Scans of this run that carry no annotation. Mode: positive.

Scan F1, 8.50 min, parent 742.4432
<productMz>543.395 569.412 608.474 632.392 679.480 684.402 707.986 708.458 708.966 709.457 709.958 733.926 736.478 736.586 739.424 739.445 740.167 742.451</productMz>
<intensity>26.0 27.0 26.0 27.6 35.7 31.9 28.6 100.0 47.6 44.3 25.4 34.1 35.1 25.4 42.7 37.3 40.0 89.7</intensity>

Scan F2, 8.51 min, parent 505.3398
<productMz>151.074 184.877 184.902 249.148 252.875 407.211 407.359 427.363 436.671 456.829 464.373 479.967 480.299 482.378 502.370 503.227 503.381 503.829</productMz>
<intensity>39.7 38.9 33.3 30.9 34.9 30.9 30.2 30.2 47.6 29.4 40.5 80.1 100.0 31.7 39.7 30.9 30.2 41.2</intensity>

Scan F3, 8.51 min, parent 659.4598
<productMz>123.082 135.072 158.958 184.894 232.129 243.109 330.259 336.265 363.257 419.235 429.473 519.356 524.814 634.762 655.605 655.921 657.485 657.916</productMz>
<intensity>70.7 70.7 75.9 72.4 75.9 75.9 74.1 96.6 77.6 86.2 74.1 72.4 67.3 100.0 70.7 70.7 70.7 72.4</intensity>

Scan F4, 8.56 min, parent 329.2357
<productMz>178.184 263.121 263.244 283.013 286.281 286.303 286.357 313.809 326.187 327.177</productMz>
<intensity>24.6 57.4 44.3 27.9 68.8 100.0 45.9 24.6 22.9 52.5</intensity>

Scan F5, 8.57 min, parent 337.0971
<productMz>123.995 170.051 186.899 215.941 255.226 267.156 273.876 278.969 293.951 306.135 317.163 319.223 321.303</productMz>
<intensity>64.3 76.8 75.0 33.9 62.5 37.5 46.4 69.7 100.0 53.6 94.7 64.3 35.7</intensity>

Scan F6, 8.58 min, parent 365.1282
<productMz>104.025 131.084 158.961 160.960 200.036 223.098 226.954 227.959 285.281 288.024 296.328 296.935 303.945 328.687 363.168 363.201 363.264 363.293</productMz>
<intensity>47.5 91.8 47.5 67.2 100.0 93.4 96.7 78.7 59.0 52.5 60.6 47.5 72.1 50.8 65.6 50.8 54.1 72.1</intensity>

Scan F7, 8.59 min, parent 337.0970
<productMz>121.096 135.160 144.139 151.155 162.986 227.210 230.262 248.273 257.265 267.159 271.838 321.328 323.827 334.271 335.047 335.149 335.178 335.214</productMz>
<intensity>50.0 63.5 76.9 100.0 38.5 65.4 67.3 67.3 76.9 71.1 25.0 100.0 76.9 65.4 26.9 48.1 71.1 51.9</intensity>

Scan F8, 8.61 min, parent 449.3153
<productMz>173.005 249.265 259.034 303.262 304.073 317.136 324.899 349.804 352.800 368.706 379.322 381.305 416.363 426.730 431.860 447.309 447.342 447.377</productMz>
<intensity>41.9 33.7 50.0 34.9 52.3 54.6 34.9 45.4 41.9 37.2 34.9 38.4 46.5 31.4 44.2 51.2 100.0 48.8</intensity>

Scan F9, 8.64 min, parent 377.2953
<productMz>136.108 324.855 329.221 331.203 335.167 337.306 375.220 375.278 377.301</productMz>
<intensity>9.4 7.9 6.2 8.1 8.1 9.6 8.5 6.8 100.0</intensity>

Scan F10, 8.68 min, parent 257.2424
<productMz>95.069 172.110 179.998 192.182 195.142 213.910 229.107 229.215 229.927 230.223 231.214 232.053 232.278 247.230 248.219 255.130 257.246</productMz>
<intensity>13.9 16.4 9.8 19.3 17.6 3.3 4.5 100.0 7.4 49.6 16.4 8.6 14.8 38.5 9.8 16.8 24.6</intensity>

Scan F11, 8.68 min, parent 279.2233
<productMz>111.115 145.022 190.052 248.881 277.123 277.148 277.177 277.248</productMz>
<intensity>30.6 29.9 25.2 20.4 12.2 49.7 100.0 29.2</intensity>

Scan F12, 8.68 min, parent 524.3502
<productMz>170.903 264.731 265.253 289.776 323.264 349.293 362.915 381.141 388.858 395.246 452.339 491.234 499.264 520.617 521.365 521.421 522.372 522.671</productMz>
<intensity>54.5 43.4 41.4 63.6 48.5 43.4 48.5 39.4 39.4 47.5 44.4 49.5 50.5 48.5 100.0 40.4 90.9 47.5</intensity>

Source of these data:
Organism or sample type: Homo sapiens
Instrument: maXis
Clinical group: healthy
Material: skin swab
Method: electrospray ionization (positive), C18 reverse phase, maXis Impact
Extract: ethanol-water (1:1)
Data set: 3D molecular analysis of skin surface -man -Woman. MS/MS Data
